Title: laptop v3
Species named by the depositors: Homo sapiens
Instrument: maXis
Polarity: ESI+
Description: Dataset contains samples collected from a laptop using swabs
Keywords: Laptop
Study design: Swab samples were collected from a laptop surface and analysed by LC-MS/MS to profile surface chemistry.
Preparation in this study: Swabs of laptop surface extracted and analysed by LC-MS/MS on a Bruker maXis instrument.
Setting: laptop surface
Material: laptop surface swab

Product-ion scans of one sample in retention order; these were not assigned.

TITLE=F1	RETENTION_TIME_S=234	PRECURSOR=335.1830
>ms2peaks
103.0546   125
106.0715   115
109.0642   212
121.0621   115
121.0775   137
122.0157   115
128.0624   209
133.8239   117
146.1078   117
161.0956   117
162.0620   145
168.0677   130
173.1059   135
174.1014   120
193.0719   150
195.0701   117
202.8783   137
219.0809   122
220.1299   222
233.0803   219
299.1254   120
335.1833   1000

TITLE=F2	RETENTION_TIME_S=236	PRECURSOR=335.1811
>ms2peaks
105.0687   53
107.0448   60
117.0678   108
119.0880   53
137.0596   123
157.0977   63
158.0971   53
167.0830   90
171.0755   56
192.9540   54
195.1106   60
199.0755   56
210.1184   56
213.1093   65
237.1076   69
291.0947   60
294.2992   61
299.1630   56
316.1216   55
317.1871   60
333.1740   66
335.1815   1000

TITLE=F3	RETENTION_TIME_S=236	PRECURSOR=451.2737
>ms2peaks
91.1091   199
95.0854   277
105.0728   238
107.0818   268
126.1061   187
163.0430   332
173.0973   256
196.1016   181
203.1030   193
209.1194   205
251.1271   328
265.1013   187
309.1604   229
309.1872   199
323.1818   181
335.1817   636
336.1779   256
391.2234   226
393.2245   268
433.2555   310
434.2545   184
449.2518   1000

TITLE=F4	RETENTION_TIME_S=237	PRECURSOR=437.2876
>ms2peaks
54.9453   103
153.0865   132
153.1314   92
165.1010   97
167.0921   103
175.0788   131
189.0601   160
190.1251   120
191.0997   106
207.1345   120
211.0736   91
213.1181   91
235.0907   115
284.1314   98
335.1811   166
377.2285   129
378.2551   103
419.2793   248
420.2908   109
434.3457   92
435.2366   457
437.2825   1000

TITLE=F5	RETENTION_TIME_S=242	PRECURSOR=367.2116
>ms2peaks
52.0040   83
68.0961   83
136.0437   77
145.1002   103
147.0419   77
151.1084   173
156.0961   84
157.1013   111
163.0890   87
168.0721   100
173.1322   115
181.0957   80
183.1076   100
202.0806   78
225.0218   94
235.1677   80
251.1272   90
348.1730   78
349.1959   87
365.2001   152
365.2337   133
367.2100   1000

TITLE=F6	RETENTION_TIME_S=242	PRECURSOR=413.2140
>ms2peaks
91.0547   140
123.0445   305
133.0292   113
139.0730   122
145.1016   177
148.0457   111
151.0405   186
153.0935   124
156.0802   118
163.0755   188
181.0515   126
182.1419   132
185.1237   132
190.0603   111
195.0645   134
197.1194   111
222.0636   151
251.1669   159
268.0757   118
287.1291   126
361.9640   134
413.2165   1000

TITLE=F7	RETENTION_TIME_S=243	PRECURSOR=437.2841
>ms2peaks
123.0370   124
129.0393   88
131.0949   98
142.1404   94
161.0738   90
167.1102   106
183.1207   93
209.1167   118
217.1417   117
251.1604   96
335.1846   203
363.2036   113
417.2550   102
418.2746   170
419.2218   106
419.2743   217
420.2900   131
421.2117   93
434.2023   90
434.2671   104
435.2703   1000
437.2857   910

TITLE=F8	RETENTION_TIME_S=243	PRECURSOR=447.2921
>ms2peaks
111.0480   52
119.1076   58
120.0578   54
137.0590   84
151.0764   74
152.1464   59
165.0985   52
173.0902   72
175.0762   52
191.1091   54
223.0856   58
251.1647   113
314.2755   54
333.1634   74
335.1867   89
361.2343   56
393.2354   79
431.2289   72
433.2586   172
445.2564   97
445.7705   64
447.2913   1000

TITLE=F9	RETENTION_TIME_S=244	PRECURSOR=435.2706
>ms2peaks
109.1016   47
131.0506   45
163.0394   37
172.0969   39
195.0645   39
291.1927   51
321.1584   54
322.1783   44
335.1809   45
347.2151   56
349.1975   39
377.1927   54
377.2243   39
415.2223   52
417.2576   79
418.2730   50
419.1890   37
419.2677   39
433.2212   83
433.2351   78
433.2513   94
435.2696   1000

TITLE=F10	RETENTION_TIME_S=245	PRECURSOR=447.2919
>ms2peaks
113.0983   118
125.0945   155
137.0585   186
159.1164   118
177.0557   201
185.0787   124
189.0929   210
192.1154   124
221.0602   120
229.0935   118
259.1111   157
291.1734   120
303.8484   131
335.1810   360
349.1980   124
393.2199   190
430.2200   135
431.2425   221
433.2194   122
433.2599   131
434.5200   148
447.2918   1000

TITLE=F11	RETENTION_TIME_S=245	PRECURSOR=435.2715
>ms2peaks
137.0555   26
149.0962   29
172.0925   26
181.0863   23
184.0765   27
201.1264   32
233.1189   59
239.0612   30
251.1243   46
317.1715   31
319.1503   26
335.1837   51
336.1818   32
415.0149   26
415.2480   37
417.2556   72
419.2319   27
419.2584   57
419.2840   26
433.2181   99
433.2500   74
435.2706   1000

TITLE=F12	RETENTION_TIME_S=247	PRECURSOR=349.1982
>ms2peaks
49.9287   44
119.0816   43
125.0034   48
148.0974   39
148.1192   42
153.0676   42
159.1164   60
161.1026   44
163.0838   39
163.1129   43
165.0321   40
167.9930   42
204.1463   42
205.0992   46
215.2425   42
229.1236   46
275.1591   57
277.8819   43
290.0781   51
309.1886   39
347.1800   63
349.1971   1000

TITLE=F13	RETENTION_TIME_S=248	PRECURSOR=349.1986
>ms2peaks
91.0522   45
105.0696   36
109.0606   39
121.0686   39
126.9449   41
153.0699   42
154.0629   43
159.0726   42
159.1138   40
160.9879   39
171.0790   39
181.1216   37
184.0709   37
204.1416   42
217.8553   42
222.0605   40
222.1079   46
229.1294   44
230.0483   38
251.1213   49
257.0028   45
349.1980   1000

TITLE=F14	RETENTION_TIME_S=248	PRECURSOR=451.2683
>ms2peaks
107.0857   84
205.0742   64
242.1060   58
249.1174   66
251.1266   163
291.1544   70
307.1855   83
309.1647   111
317.1713   86
335.1836   549
336.1839   66
349.1953   121
350.2079   95
375.2113   60
377.1902   119
393.2196   181
394.2244   60
431.2505   58
433.2517   245
434.2613   99
449.2478   360
451.2664   1000

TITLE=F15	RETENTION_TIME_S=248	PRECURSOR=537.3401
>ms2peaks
50.0608   53
102.0457   54
107.0851   108
121.1036   92
149.0895   76
181.1234   75
193.0841   62
239.0128   58
245.0728   57
261.1133   68
274.1060   61
307.1988   71
310.1937   57
319.1658   57
337.1598   69
393.1959   80
476.2665   59
517.3159   96
519.3331   78
534.2776   61
535.3214   413
537.3377   1000

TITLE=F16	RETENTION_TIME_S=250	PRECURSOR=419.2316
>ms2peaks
97.1035   387
115.0529   366
125.0947   348
157.0837   896
159.1171   287
171.1006   714
177.0881   437
181.0487   247
191.0769   301
192.1044   247
213.1100   907
217.0818   247
227.1285   1000
231.1245   488
245.1380   979
261.1090   276
279.1529   308
286.1289   359
319.1426   240
335.1789   262
385.1235   244
417.2333   308

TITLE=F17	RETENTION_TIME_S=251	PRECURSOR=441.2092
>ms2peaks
93.0709   122
107.0903   179
109.0976   118
112.0478   140
127.0796   140
147.0589   131
152.0706   172
180.0861   129
181.0971   147
191.0451   122
197.0719   174
229.1269   127
233.0837   134
245.1148   136
261.1110   636
267.1213   339
285.1350   145
294.0919   158
295.1636   134
301.0789   127
423.1867   120
441.2127   1000

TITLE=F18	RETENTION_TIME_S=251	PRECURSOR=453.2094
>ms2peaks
107.0841   253
111.0817   143
119.0512   134
133.0661   148
136.0902   136
149.0962   153
152.0797   136
171.1027   184
209.0790   427
223.0666   196
267.1218   198
291.1585   146
309.1700   186
349.2036   205
383.2492   141
394.2341   186
395.2533   200
433.2589   401
434.2621   141
450.2643   250
451.2652   1000
453.2088   451

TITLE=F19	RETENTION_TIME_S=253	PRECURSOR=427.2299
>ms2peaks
109.0630   198
121.0962   149
123.0382   131
125.0990   212
134.0864   133
151.0742   142
161.1420   128
171.1422   291
211.0948   354
212.0960   169
217.1387   203
222.1082   131
225.1053   137
227.1317   173
228.1974   203
228.2727   131
239.1277   153
261.1089   189
267.1182   212
398.3702   164
425.2459   146
427.2253   1000

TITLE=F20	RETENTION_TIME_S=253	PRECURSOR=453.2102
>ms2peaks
47.9672   55
109.1038   69
119.0845   80
123.0790   56
129.9717   52
145.0999   83
178.0921   57
181.0300   55
189.1204   55
209.0818   53
251.1240   110
261.1068   79
266.1229   53
320.3111   61
335.2038   55
351.2158   103
377.1997   59
395.2491   72
433.2555   197
450.2495   62
451.2664   409
453.2075   1000

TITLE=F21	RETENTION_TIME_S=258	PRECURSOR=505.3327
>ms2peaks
146.1038   56
167.0845   71
207.1021   94
249.1469   120
259.0824   67
261.1071   63
263.1243   81
267.1583   300
268.1615   58
275.0584   61
276.1180   58
291.1577   70
346.0982   57
349.1631   66
365.1223   59
391.2506   70
427.2681   60
433.2546   61
487.2871   78
487.3180   64
503.2831   74
505.3313   1000

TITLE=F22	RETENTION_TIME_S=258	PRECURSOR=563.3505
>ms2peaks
121.0644   77
121.0981   66
149.0596   80
203.0767   133
237.0588   64
248.0861   83
265.1366   70
267.1627   73
335.1686   71
337.1755   71
345.1690   66
351.1792   62
363.2145   123
365.1970   76
379.2159   69
381.2311   88
384.1602   60
485.2962   68
503.3066   120
561.2328   74
561.3342   166
563.3550   1000

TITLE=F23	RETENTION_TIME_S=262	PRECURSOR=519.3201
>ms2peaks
145.1083   96
146.0709   114
147.0491   103
161.0687   103
163.1117   89
173.0985   128
175.0722   92
267.1537   115
273.2904   90
293.1760   135
335.1988   106
347.1712   109
363.1908   121
419.2175   106
431.2476   132
447.2931   169
475.2813   154
501.3057   99
503.3308   153
504.3066   167
517.2858   367
519.3124   1000

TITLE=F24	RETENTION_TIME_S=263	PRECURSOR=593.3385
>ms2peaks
119.0849   455
123.0436   433
129.0687   483
157.0832   422
171.1033   444
233.1563   433
279.1595   661
289.1359   494
323.1856   433
335.1748   433
361.1941   522
377.1940   439
379.2101   845
393.2170   772
417.2187   528
453.2513   594
477.2424   583
479.2524   583
532.3751   444
537.2936   567
563.3076   428
591.3239   1000

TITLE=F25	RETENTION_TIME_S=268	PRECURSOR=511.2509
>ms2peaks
121.0621   89
121.1042   151
134.1208   76
136.9938   90
139.0129   76
143.0855   122
167.0643   75
191.1062   76
199.1552   72
224.1277   72
225.1095   103
271.1349   71
314.7763   73
391.2622   72
411.2879   84
435.2748   71
462.2339   75
470.7975   73
494.3138   73
497.2483   73
509.3230   110
511.2482   1000

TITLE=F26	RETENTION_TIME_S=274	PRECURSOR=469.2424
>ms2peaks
105.0758   124
107.0495   88
109.0455   89
109.1016   91
138.0361   89
149.1397   86
171.1055   143
184.0701   89
194.1686   89
210.1186   96
210.2166   94
211.0852   94
217.0549   92
225.0276   100
234.1319   104
240.0808   100
279.1727   96
408.3334   89
453.2341   94
467.2271   111
467.2932   164
469.2401   1000

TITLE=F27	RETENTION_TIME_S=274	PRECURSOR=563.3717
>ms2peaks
133.1072   47
159.0801   49
177.1220   51
183.1011   60
251.1657   43
261.1114   45
265.1360   51
267.1540   45
291.1857   74
293.1770   67
321.1798   47
379.1924   50
447.2779   48
448.2696   89
503.2981   72
507.3252   43
543.3276   52
545.3383   60
548.3490   42
561.3409   168
561.4422   46
563.3649   1000

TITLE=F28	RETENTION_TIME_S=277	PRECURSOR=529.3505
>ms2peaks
102.0679   81
119.0882   94
140.0078   90
145.1048   149
146.0627   81
147.1225   84
171.1181   80
182.0882   91
218.1490   81
237.1567   84
247.1277   80
251.1207   82
253.1983   81
257.1464   125
285.1212   82
331.1628   93
347.1979   147
489.2816   91
515.2772   100
527.2903   180
527.3277   131
529.3504   1000

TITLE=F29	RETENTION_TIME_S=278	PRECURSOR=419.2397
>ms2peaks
101.9194   34
139.0520   41
152.0863   42
155.1071   55
161.0880   41
163.0727   36
188.1456   35
190.0623   38
227.1272   41
229.1469   46
233.1088   68
241.0526   37
261.1447   35
277.1508   38
296.1721   40
319.1557   57
361.2402   57
383.6852   38
402.2334   43
417.2297   50
417.2628   165
419.2403   1000

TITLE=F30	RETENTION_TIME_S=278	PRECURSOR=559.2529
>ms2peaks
163.1115   152
184.0848   143
213.1054   166
213.1257   177
273.1592   154
279.1930   161
287.1460   166
293.1704   143
295.1908   143
307.1906   191
309.1960   145
317.1979   149
349.1645   166
358.2102   216
361.2282   168
447.2714   303
503.3069   170
505.3140   166
539.3077   154
543.3113   161
557.3113   237
559.2536   1000
